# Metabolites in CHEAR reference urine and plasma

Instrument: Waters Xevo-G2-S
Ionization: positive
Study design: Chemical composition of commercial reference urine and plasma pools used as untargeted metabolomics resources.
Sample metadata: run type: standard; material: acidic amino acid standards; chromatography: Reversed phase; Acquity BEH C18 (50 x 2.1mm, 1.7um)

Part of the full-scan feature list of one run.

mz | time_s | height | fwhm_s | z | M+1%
457.349 | 477 | 4.0e4 | 5 | - | -
496.419 | 477 | 3.0e4 | 5 | - | -
786.591 | 477 | 1.2e4 | 19 | - | -
376.319 | 477 | 3.6e3 | 7 | - | -
239.238 | 477 | 2.1e3 | 7 | - | -
174.091 | 477 | 2.0e3 | 42 | - | -
301.066 | 477 | 1.8e3 | 4 | - | -
415.233 | 477 | 1.7e3 | 8 | - | -
413.324 | 478 | 2.2e4 | 4 | - | -
390.037 | 478 | 2.0e4 | 4 | - | -
391.342 | 478 | 5.8e3 | 5 | - | -
811.659 | 478 | 5.3e3 | 5 | - | -
452.335 | 478 | 4.3e3 | 5 | - | -
313.285 | 478 | 3.3e3 | 8 | - | -
274.027 | 478 | 2.9e3 | 6 | - | -
269.982 | 478 | 2.6e3 | 5 | - | -
789.593 | 478 | 1.9e3 | 7 | - | -
531.273 | 479 | 2.9e4 | 4 | - | -
279.094 | 479 | 1.4e4 | 6 | - | -
812.617 | 479 | 5.6e3 | 6 | - | -
539.063 | 479 | 2.1e3 | 11 | - | -
634.608 | 479 | 1.8e3 | 4 | - | -
539.042 | 480 | 9.2e3 | 4 | 1 | 20
1111.526 | 482 | 3.4e3 | 13 | - | -
558.280 | 491 | 4.1e3 | 27 | - | -
556.205 | 492 | 2.0e3 | 7 | - | -
557.301 | 495 | 6.4e3 | 13 | 1 | 21
578.258 | 499 | 7.2e3 | 11 | - | -
558.289 | 499 | 5.3e3 | 3 | - | -
556.220 | 499 | 3.7e3 | 8 | - | -
558.280 | 505 | 4.6e3 | 7 | - | -
1112.531 | 505 | 4.0e3 | 25 | 1 | 31
1111.586 | 509 | 3.5e3 | 4 | - | -
271.036 | 509 | 2.8e3 | 15 | - | -
1111.535 | 511 | 9.5e3 | 29 | 1 | 57
558.266 | 511 | 3.0e3 | 11 | - | -
1112.573 | 515 | 3.5e3 | 35 | - | -
556.205 | 515 | 2.1e3 | 8 | - | -
557.231 | 516 | 1.7e3 | 33 | - | -
579.254 | 520 | 1.9e3 | 18 | - | -
1111.569 | 533 | 4.3e3 | 14 | - | -
1111.546 | 541 | 9.3e3 | 9 | - | -
1112.528 | 541 | 4.5e3 | 19 | 1 | 42
271.039 | 541 | 3.3e3 | 24 | - | -
297.614 | 541 | 2.2e3 | 8 | 1 | 9
556.277 | 544 | 1.0e5 | 28 | 1 | 33
255.011 | 544 | 2.4e3 | 34 | - | -
578.257 | 547 | 9.3e3 | 33 | - | -
1111.524 | 549 | 6.6e3 | 16 | - | -
557.228 | 549 | 1.9e3 | 21 | - | -
273.035 | 549 | 1.9e3 | 11 | 1 | 24
271.048 | 552 | 1.7e3 | 17 | - | -
1112.545 | 553 | 6.6e3 | 12 | - | -
556.214 | 553 | 3.9e3 | 31 | - | -
1112.603 | 553 | 1.8e3 | 14 | - | -
297.619 | 554 | 1.8e3 | 19 | - | -
578.277 | 555 | 3.9e3 | 6 | 1 | 22
558.270 | 555 | 3.5e3 | 13 | 1 | 27
255.014 | 555 | 1.8e3 | 8 | - | -
558.282 | 560 | 5.3e3 | 14 | - | -
1111.589 | 560 | 3.2e3 | 7 | - | -
579.265 | 569 | 2.9e3 | 19 | - | -
578.254 | 574 | 7.1e3 | 8 | - | -
558.276 | 574 | 4.2e3 | 13 | 1 | 11
1112.519 | 578 | 2.1e3 | 22 | - | -
578.249 | 584 | 6.1e3 | 15 | - | -
1112.529 | 584 | 4.2e3 | 8 | 1 | 54
1111.542 | 585 | 1.4e4 | 6 | - | -
271.038 | 587 | 3.1e3 | 10 | - | -
578.259 | 588 | 1.2e4 | 21 | 1 | 29
1112.545 | 588 | 8.9e3 | 4 | - | -
558.283 | 588 | 7.3e3 | 6 | - | -
1112.605 | 588 | 2.1e3 | 14 | 1 | 23
